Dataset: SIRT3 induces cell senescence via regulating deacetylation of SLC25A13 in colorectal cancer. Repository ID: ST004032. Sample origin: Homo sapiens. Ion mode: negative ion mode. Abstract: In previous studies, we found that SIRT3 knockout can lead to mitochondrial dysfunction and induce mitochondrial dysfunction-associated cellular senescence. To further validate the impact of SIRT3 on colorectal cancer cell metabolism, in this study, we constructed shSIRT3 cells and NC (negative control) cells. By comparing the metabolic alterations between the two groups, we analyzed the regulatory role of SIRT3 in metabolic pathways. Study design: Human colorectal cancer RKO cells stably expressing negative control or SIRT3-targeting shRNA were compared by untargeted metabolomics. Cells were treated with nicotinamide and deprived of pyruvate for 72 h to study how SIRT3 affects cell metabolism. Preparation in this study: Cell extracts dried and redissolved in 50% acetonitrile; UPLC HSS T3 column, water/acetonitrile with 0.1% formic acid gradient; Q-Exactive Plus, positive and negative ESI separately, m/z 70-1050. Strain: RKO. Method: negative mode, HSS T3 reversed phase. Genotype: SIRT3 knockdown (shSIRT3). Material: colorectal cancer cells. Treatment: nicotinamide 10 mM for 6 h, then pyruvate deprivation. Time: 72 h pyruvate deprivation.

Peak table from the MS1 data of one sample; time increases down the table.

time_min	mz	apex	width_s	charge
1.09	384.884	6.0e5	8	-
1.09	249.972	3.2e5	4	-
1.09	544.860	3.0e5	4	-
1.09	211.873	3.0e5	19	-
1.09	199.794	2.6e5	16	-
1.09	324.880	2.4e5	4	-
1.09	271.877	2.3e5	7	-
1.09	205.006	2.3e5	8	-
1.09	261.026	2.3e5	7	-
1.09	331.831	2.3e5	5	-
1.10	326.925	2.2e6	8	-
1.10	273.873	2.1e6	12	-
1.10	282.962	1.7e6	16	-
1.10	264.925	1.5e6	10	-
1.10	247.975	1.1e6	6	-
1.10	309.976	9.9e5	5	-
1.10	345.826	7.9e5	8	-
1.10	275.870	7.0e5	12	-
1.10	287.994	6.5e5	9	-
1.10	370.977	6.5e5	7	-
1.10	371.849	4.8e5	7	-
1.10	254.990	4.1e5	16	-
1.10	331.958	3.4e5	4	-
1.10	188.865	3.2e5	15	-
1.10	224.838	3.2e5	6	-
1.10	392.959	3.1e5	6	-
1.10	522.878	2.9e5	9	-
1.10	222.940	2.1e5	5	-
1.12	134.045	7.7e5	11	-
1.12	347.823	7.1e5	10	-
1.12	222.841	5.1e5	21	-
1.12	266.922	4.9e5	8	-
1.12	311.847	4.8e5	8	-
1.12	314.882	3.6e5	5	-
1.12	80.915	2.8e5	12	-
1.12	358.031	2.2e5	8	-
1.13	96.958	1.7e6	6	-
1.13	186.864	8.9e5	12	-
1.13	366.030	6.5e5	16	-
1.13	445.971	4.1e5	16	-
1.13	401.990	3.8e5	14	-
1.13	197.799	3.5e5	15	-
1.13	612.026	2.8e5	10	-
1.13	500.071	2.6e5	12	-
1.13	563.932	2.5e5	4	-
1.13	354.020	2.4e5	8	-
1.13	536.094	2.4e5	5	-
1.13	480.928	2.2e5	10	-
1.13	483.992	2.0e5	8	-
1.15	492.068	1.5e6	11	1
1.15	524.011	1.2e6	10	-
1.15	221.833	7.7e5	28	-
1.15	514.050	7.6e5	10	-
1.15	161.841	5.2e5	19	-
1.15	458.946	4.0e5	10	-
1.15	330.959	3.8e5	11	-
1.15	399.008	3.7e5	29	-
1.15	643.969	3.6e5	8	-
1.15	507.971	3.3e5	8	-
1.15	621.987	3.1e5	8	-
1.15	159.843	2.7e5	15	-
1.15	202.801	2.2e5	7	-
1.15	459.949	2.1e5	10	-
1.17	505.974	9.0e5	9	-
1.17	164.838	7.8e5	16	-
1.17	478.088	7.0e5	15	-
1.17	197.797	5.2e5	20	-
1.17	223.830	5.0e5	18	-
1.17	442.007	3.9e5	13	-
1.17	463.989	3.7e5	4	-
1.17	566.104	3.7e5	16	-
1.17	261.072	3.6e5	15	-
1.17	224.932	3.5e5	9	-
1.17	502.029	2.9e5	5	-
1.17	166.834	2.7e5	13	-
1.17	352.967	2.3e5	8	-
1.17	402.993	2.2e5	8	-
1.17	501.933	1.7e5	6	-
1.17	216.918	1.7e5	8	-
1.18	545.993	9.7e5	11	-
1.18	286.933	5.1e5	12	-
1.18	503.930	1.9e5	9	-
1.18	521.948	1.8e5	13	-
1.20	364.034	1.6e6	19	1
1.20	443.974	7.1e5	13	-
1.20	567.974	4.7e5	10	-
1.20	177.843	4.1e5	21	-
1.20	288.065	3.5e5	6	-
1.20	308.915	2.7e5	9	-
1.20	197.896	2.1e5	16	-
1.20	429.019	2.1e5	20	-
1.20	634.008	1.7e5	7	-
1.20	264.951	1.7e5	11	-
1.21	134.045	1.2e6	7	-
1.21	388.013	9.4e5	15	-
1.21	330.053	5.9e5	30	-
1.21	319.810	2.5e5	14	-
1.21	453.930	2.4e5	15	-
1.21	218.066	2.1e5	7	-
1.21	329.812	1.9e5	7	-
1.23	101.023	1.5e6	10	-
1.23	474.057	8.6e5	12	-
1.23	325.043	4.9e5	13	-
1.23	179.840	4.0e5	22	-
1.23	496.039	3.2e5	12	-
1.23	455.928	2.5e5	14	-
1.23	515.929	2.4e5	10	-
1.23	304.114	2.2e5	16	-
1.23	306.249	2.0e5	9	-
1.23	167.977	1.9e5	9	-
1.24	360.969	9.7e5	29	-
1.24	402.009	8.9e5	14	-
1.24	471.708	3.4e5	9	-
1.24	187.872	2.9e5	13	-
1.24	733.116	2.8e5	11	-
1.24	539.137	2.7e5	9	-
1.26	105.017	2.1e6	11	-
1.26	430.940	5.0e5	18	-
1.26	185.080	3.9e5	24	-
1.26	755.098	2.8e5	9	-
1.26	188.956	2.2e5	9	-
1.26	171.101	1.8e5	21	-
1.26	104.033	1.7e5	16	-
1.26	290.087	1.7e5	12	-
1.27	467.714	4.2e5	7	-
1.27	231.862	2.8e5	11	-
1.27	128.876	2.3e5	11	-
1.27	465.717	1.9e5	5	-
1.27	252.962	1.8e5	10	-
1.27	75.007	1.8e5	6	-
1.29	217.864	6.4e5	15	-
1.29	287.051	6.1e5	10	-
1.29	469.711	4.6e5	7	-
1.29	189.869	2.3e5	12	-
1.29	322.977	2.2e5	12	-
1.29	125.023	2.2e5	20	-
1.29	250.927	1.7e5	11	-
1.30	102.955	1.5e6	11	-
1.30	118.997	5.6e5	13	-
1.30	306.090	3.9e5	9	-
1.30	172.866	2.5e5	14	-
1.30	582.037	2.3e5	11	-
1.30	237.896	2.2e5	18	-
1.30	343.994	2.0e5	17	-
1.30	637.138	1.9e5	13	-
1.32	368.998	6.8e5	30	-
1.32	657.122	5.6e5	24	-
1.32	133.008	3.2e5	8	-
1.32	297.849	2.4e5	9	-
1.32	492.940	2.3e5	8	-
1.32	186.963	2.2e5	12	-
1.32	163.023	2.1e5	11	-
1.32	493.948	2.0e5	14	-
1.32	196.893	1.9e5	18	-
1.32	132.963	1.7e5	5	-
1.32	182.021	1.7e5	8	-
1.32	199.898	1.6e5	9	-
1.34	295.851	7.2e5	8	-
1.34	201.000	4.7e5	9	-
1.34	302.048	2.7e5	12	-
1.34	244.990	2.1e5	8	-
1.34	177.911	1.7e5	9	-
1.35	462.079	1.8e6	11	1
1.35	257.878	1.8e6	8	-
1.35	221.901	1.2e6	15	-
1.35	209.832	1.1e6	18	-
1.35	259.875	1.0e6	9	-
1.35	215.867	9.1e5	13	-
1.35	293.855	7.1e5	8	-
1.35	124.039	4.5e5	32	-
1.35	636.143	3.8e5	21	-
1.35	457.049	2.3e5	8	-
1.35	203.843	2.0e5	7	-
1.35	241.891	1.9e5	10	-
1.35	76.010	1.8e5	14	-
1.35	199.000	1.8e5	6	-
1.35	226.905	1.8e5	5	-
1.35	575.104	1.7e5	5	-
1.35	346.975	1.6e5	7	-
1.37	484.060	8.1e5	11	-
1.37	225.896	7.7e5	12	-
1.37	217.990	7.4e5	9	-
1.37	380.002	5.3e5	8	-
1.37	456.065	5.0e5	6	-
1.37	283.902	4.9e5	28	-
1.37	197.901	4.8e5	12	-
1.37	222.909	4.7e5	9	-
1.37	104.952	4.3e5	5	-
1.37	440.096	4.1e5	4	-
1.37	223.898	3.5e5	14	-
1.37	180.898	3.5e5	14	-
1.37	418.052	3.4e5	11	-
1.37	432.937	3.4e5	16	-
1.37	646.070	2.9e5	19	-
1.37	478.048	2.7e5	6	-
1.37	227.893	2.6e5	8	-
1.37	310.999	2.3e5	5	-
1.37	227.935	2.2e5	7	-
1.37	126.879	2.2e5	15	-
1.37	222.982	2.2e5	6	-
